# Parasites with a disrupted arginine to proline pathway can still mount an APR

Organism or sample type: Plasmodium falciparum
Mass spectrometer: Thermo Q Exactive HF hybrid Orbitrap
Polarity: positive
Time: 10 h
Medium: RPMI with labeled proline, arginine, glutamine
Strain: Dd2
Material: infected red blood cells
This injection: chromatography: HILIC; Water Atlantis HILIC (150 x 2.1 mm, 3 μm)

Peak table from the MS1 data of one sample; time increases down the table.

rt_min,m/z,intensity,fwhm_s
8.79,124.087,1.0e6,4
8.79,110.009,1.7e6,3
8.79,141.000,6.4e5,2
8.80,153.033,5.6e5,8
8.81,128.019,9.4e5,2
8.81,130.159,7.0e5,3
8.82,100.076,3.6e6,2
8.82,110.009,1.8e6,2
8.82,129.066,2.2e6,3
8.82,118.086,1.1e6,2
8.82,144.982,8.9e5,3
8.82,197.173,5.1e5,12
8.82,166.053,4.4e5,6
8.83,158.027,2.0e6,4
8.83,128.019,8.9e5,8
8.83,118.065,6.4e5,4
8.83,85.028,5.2e5,1
8.83,204.116,4.6e5,4
8.83,160.133,1.8e6,2
8.84,152.036,4.6e5,12
8.84,141.000,7.6e5,3
8.85,242.079,1.1e6,4
8.85,124.087,1.0e6,1
8.85,226.105,9.1e5,4
8.85,187.225,1.3e6,3
8.85,205.120,4.2e5,4
8.86,85.028,7.2e5,3
8.86,74.096,1.5e6,2
8.86,163.133,6.4e5,7
8.86,100.076,3.6e6,4
8.86,118.086,1.1e6,3
8.87,158.027,2.3e6,3
8.87,216.085,1.3e6,6
8.87,144.982,7.7e5,2
8.87,118.065,7.4e5,3
8.88,125.986,7.1e5,1
8.88,144.982,8.5e5,1
8.88,199.189,6.9e5,11
8.89,110.009,1.5e6,6
8.89,216.085,1.2e6,1
8.89,130.159,6.7e5,3
8.89,125.986,2.1e6,1
8.89,118.086,1.3e6,1
8.90,84.960,7.7e5,2
8.90,151.035,3.0e6,2
8.90,74.096,1.9e6,3
8.91,187.225,1.4e6,7
8.91,216.085,1.2e6,2
8.92,158.027,1.8e6,3
8.92,144.982,8.7e5,4
8.92,130.159,7.5e5,4
8.92,230.113,6.6e5,4
8.93,84.960,1.9e6,2
8.93,132.077,1.2e6,2
8.94,100.076,3.5e6,4
8.94,167.013,2.5e6,2
8.94,147.114,6.9e5,3
8.94,87.044,5.0e5,2
8.94,74.096,1.6e6,3
8.95,158.027,2.0e6,2
8.95,118.086,1.7e6,2
8.95,118.065,7.0e5,6
8.95,156.042,6.5e5,4
8.96,147.114,6.2e5,2
8.96,87.044,4.6e5,2
8.96,124.087,1.0e6,6
8.96,184.985,9.5e5,10
8.96,90.526,4.3e5,3
8.96,171.149,3.9e5,31
8.97,163.133,6.2e5,7
8.97,104.107,1.5e6,1
8.97,146.980,4.4e5,15
8.98,84.960,2.9e6,4
8.98,151.035,1.7e6,2
8.98,143.997,9.9e5,4
8.99,160.133,4.9e5,6
8.99,146.121,5.4e5,6
9.00,158.027,2.1e6,2
9.00,156.042,2.0e6,3
9.00,104.107,1.4e6,11
9.00,84.960,3.2e6,1
9.00,74.096,1.5e6,3
9.00,216.085,1.3e6,5
9.00,248.149,1.0e6,5
9.01,196.170,3.6e6,3
9.01,187.225,1.4e6,2
9.01,200.068,7.3e5,3
9.02,100.075,3.6e6,3
9.02,141.000,6.8e5,1
9.03,199.189,6.2e5,1
9.03,138.055,3.9e5,1
9.03,124.087,8.0e5,1
9.04,84.960,3.1e6,1
9.04,131.118,1.6e6,1
9.04,143.997,1.2e6,2
9.04,152.947,7.2e5,10
9.05,144.982,8.5e5,6
9.05,124.087,8.4e5,1
9.05,197.173,4.9e5,14
9.05,100.076,3.5e6,1
